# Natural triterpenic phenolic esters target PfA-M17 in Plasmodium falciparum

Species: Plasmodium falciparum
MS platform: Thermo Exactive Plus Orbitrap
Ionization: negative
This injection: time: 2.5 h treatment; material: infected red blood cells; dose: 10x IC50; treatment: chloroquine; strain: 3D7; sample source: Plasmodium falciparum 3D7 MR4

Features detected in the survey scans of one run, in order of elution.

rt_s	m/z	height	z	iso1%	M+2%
447	214.180	5.6e5	1	14	-
447	188.128	4.6e5	-	-	-
447	254.957	4.3e5	-	-	-
447	233.102	4.0e5	-	-	-
447	196.937	3.3e5	-	-	-
447	156.990	1.4e6	1	4	5
447	202.144	1.3e6	-	-	-
447	130.087	5.8e5	-	-	-
447	181.071	5.4e5	1	8	-
448	259.021	3.3e6	1	7	2
448	127.001	2.4e6	1	3	-
448	155.001	2.0e6	1	3	7
448	159.065	8.3e5	1	7	-
448	169.047	7.8e5	1	7	-
448	119.034	7.3e5	-	-	-
448	128.035	7.1e5	-	-	-
448	305.021	5.3e5	1	9	-
448	234.974	3.6e5	-	-	-
449	217.002	2.4e6	1	7	-
449	185.042	2.3e6	1	6	-
449	219.086	2.0e6	1	9	-
449	171.026	1.3e6	1	5	-
449	201.024	1.1e6	1	6	13
449	228.159	5.7e5	-	-	-
449	209.003	4.1e5	-	-	-
449	181.008	4.0e5	-	-	-
449	99.006	4.0e5	-	-	-
449	299.004	3.5e5	-	-	-
450	154.927	3.5e6	-	-	-
450	116.972	2.1e6	-	-	-
450	132.945	1.5e6	-	-	-
450	321.230	1.1e6	1	17	34
450	156.924	1.1e6	-	-	-
450	160.998	7.9e5	-	-	-
450	322.169	3.9e5	-	-	-
450	146.982	3.4e5	-	-	-
450	198.974	3.2e5	-	-	-
450	92.927	1.5e6	-	-	-
450	195.042	1.4e6	1	8	31
450	265.167	1.0e6	1	15	33
450	211.073	9.0e5	1	8	32
450	284.154	8.2e5	1	14	59
450	118.969	7.5e5	-	-	-
450	134.943	4.9e5	-	-	-
450	197.057	4.7e5	-	-	-
450	264.172	4.3e5	1	12	35
450	266.151	3.9e5	-	-	-
450	217.047	3.6e5	-	-	-
451	216.091	2.9e6	1	8	67
451	94.924	9.6e5	-	-	-
451	250.156	6.4e5	1	15	35
451	272.154	4.2e5	1	11	63
451	327.232	4.0e5	1	18	61
451	220.085	3.2e5	-	-	-
451	249.172	3.1e5	1	12	36
452	134.894	7.6e5	-	-	-
452	214.112	3.8e5	-	-	-
453	197.807	3.0e6	1	2	45
453	195.810	2.5e6	1	2	2
453	132.946	1.4e6	-	-	-
456	260.153	9.1e5	1	13	-
456	144.034	3.1e5	1	5	67
460	204.090	1.1e6	-	-	-
460	201.100	8.9e5	1	4	67
461	103.039	2.3e6	-	-	-
461	116.972	1.5e6	-	-	-
461	94.924	1.1e6	-	-	-
461	216.091	3.2e6	1	9	64
461	220.085	3.5e5	-	-	-
462	92.927	1.8e6	-	-	-
462	250.156	5.6e5	1	14	35
462	252.172	4.1e5	1	13	31
462	284.154	8.1e5	1	14	65
462	192.957	3.4e5	-	-	-
462	217.047	3.4e5	-	-	-
463	197.057	4.1e5	-	-	-
463	272.154	4.0e5	1	13	68
463	264.172	3.2e5	1	16	36
464	116.972	2.3e6	1	2	-
464	197.039	4.7e5	-	-	-
464	322.169	4.0e5	-	-	-
464	266.151	3.7e5	1	15	31
465	157.024	7.5e5	1	6	-
465	201.037	2.6e6	1	7	-
466	154.927	1.8e6	-	-	-
466	215.052	1.2e6	1	6	-
466	201.024	1.1e6	-	-	-
466	187.000	1.1e6	-	-	-
466	253.029	8.6e5	1	10	-
466	208.982	7.7e5	-	-	-
466	156.924	6.4e5	-	-	-
466	157.011	6.4e5	-	-	-
466	247.012	4.0e5	-	-	-
467	265.167	8.7e5	-	-	-
467	146.045	3.4e5	-	-	-
468	178.972	2.3e6	-	-	-
468	195.042	1.4e6	-	-	-
468	321.230	1.3e6	-	-	-
468	198.974	4.2e5	-	-	-
468	211.073	1.2e6	1	9	-
